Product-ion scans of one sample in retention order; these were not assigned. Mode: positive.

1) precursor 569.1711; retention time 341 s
179.0005:8 205.0161:10 249.0423:7 275.1308:6 301.1458:5 319.1569:6 345.1730:22 389.1992:100 390.2024:11

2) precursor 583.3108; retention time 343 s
89.0599:8 101.0599:10 401.2880:63 402.2915:100 403.2937:26 456.3014:7 483.2936:34 484.2971:82 485.2996:29 502.3072:9

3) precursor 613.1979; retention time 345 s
89.0599:9 133.0862:4 171.1382:16 179.0002:6 205.0162:9 222.0191:4 248.0341:5 249.0424:9 269.2115:24 270.2150:5 345.1730:12 389.1994:17 432.2299:5 433.2256:100 434.2285:10

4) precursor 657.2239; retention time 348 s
81.0338:4 87.0444:4 89.0599:16 133.0862:7 179.0002:7 205.0163:10 222.0188:4 248.0330:4 249.0422:11 269.2115:39 270.2153:7 275.0582:4 345.1730:7 389.1996:10 433.2259:14 477.2519:100 478.2552:12

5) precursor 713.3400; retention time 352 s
89.0600:5 533.3667:100 534.3702:13 615.3730:49 616.3759:7 633.3831:8

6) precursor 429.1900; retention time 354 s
72.9374:10 89.0599:6 90.9478:4 113.9639:100 131.9744:44 133.0651:5 279.1414:4 283.1721:22 301.1825:10 365.1445:6 383.1554:34 401.1665:20 406.1719:16

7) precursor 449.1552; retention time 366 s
131.0855:4 189.0362:6 203.0524:5 283.1136:4 381.0821:7 383.0988:16 403.1242:40 404.1281:4 408.1288:9 420.1385:5 421.1346:40 422.1389:4 425.1429:5 426.1402:100 427.1434:11 444.1510:21

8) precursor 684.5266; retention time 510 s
89.0598:22 133.0860:11 297.2787:100 298.2820:9

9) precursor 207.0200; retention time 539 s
113.9639:7 115.9643:100 116.9721:6 133.9749:36 156.9910:5 165.1140:4 165.9913:7 184.0021:11

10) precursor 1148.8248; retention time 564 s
89.0600:7 199.1695:19 227.2008:100 228.2045:5 255.2317:14

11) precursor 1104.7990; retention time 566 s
57.0704:5 171.1379:30 199.1697:15 227.2010:100 255.2326:13 283.2634:24 433.0517:4 971.8604:5

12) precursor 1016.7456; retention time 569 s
171.1382:6 199.1694:17 227.2009:100 228.2045:5 255.2319:13 283.2630:6

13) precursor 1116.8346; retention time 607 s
97.8553:5 131.0084:4 227.2010:100 255.2319:46 283.2632:67 331.7679:4 385.7768:6 390.0634:4 509.0515:4

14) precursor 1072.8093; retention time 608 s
57.0704:6 64.9503:4 95.0855:5 186.8874:5 227.2009:100 255.2323:95 283.2629:81 333.1434:5 931.4795:6

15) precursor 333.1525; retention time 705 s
80.9483:34 164.9308:9 311.1245:5 333.1531:100

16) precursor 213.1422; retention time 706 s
145.0428:6 148.9773:25 162.9929:100 191.0242:9 213.1418:17

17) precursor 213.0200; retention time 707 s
148.9773:26 162.9929:100 189.0086:6 191.0238:14 213.0199:46

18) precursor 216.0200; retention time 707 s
80.9481:13 148.9774:7 150.9755:11 162.9930:6 164.9911:40 193.0036:100 193.0224:22 216.0201:10

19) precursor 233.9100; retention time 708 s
73.0287:5 138.9930:8 150.9755:73 151.8619:5 169.8727:7 173.9915:58 174.9945:6 187.8831:100 193.0035:12 210.8992:83

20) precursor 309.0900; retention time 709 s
90.9766:8 210.0084:5 227.0354:15 228.0195:11 229.0149:11 268.0620:100 269.0644:5 309.0901:9

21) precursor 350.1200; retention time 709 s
227.0363:6 228.0204:4 229.0154:6 268.0619:100 269.0641:5 309.0887:30

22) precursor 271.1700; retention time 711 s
84.9599:100 102.9703:16 113.9637:17 159.9696:9 174.9002:23 191.9142:22 192.9108:81 209.9246:18 210.9215:36 219.8866:9 219.9092:16 220.8837:19 220.9061:37 237.9190:16 238.9159:27 247.8696:15 247.9030:22 248.8773:13 248.9011:44 265.9139:26 266.9108:31 271.1677:12

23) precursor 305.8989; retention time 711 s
51.9125:9 84.9597:21 112.9668:49 113.9641:45 140.9617:49 158.9726:100 159.9691:21 207.8864:20 208.8831:44 225.8979:21 226.8947:91 226.9133:12 236.8779:21 254.8894:29 255.8819:19 256.8787:25 258.8818:23 263.8759:27 264.8732:87 281.8878:20 282.8493:15 282.8840:25

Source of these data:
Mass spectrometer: Q Exactive
Run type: blank
Method: C18 RP-UHPLC Q Exactive positive
Project: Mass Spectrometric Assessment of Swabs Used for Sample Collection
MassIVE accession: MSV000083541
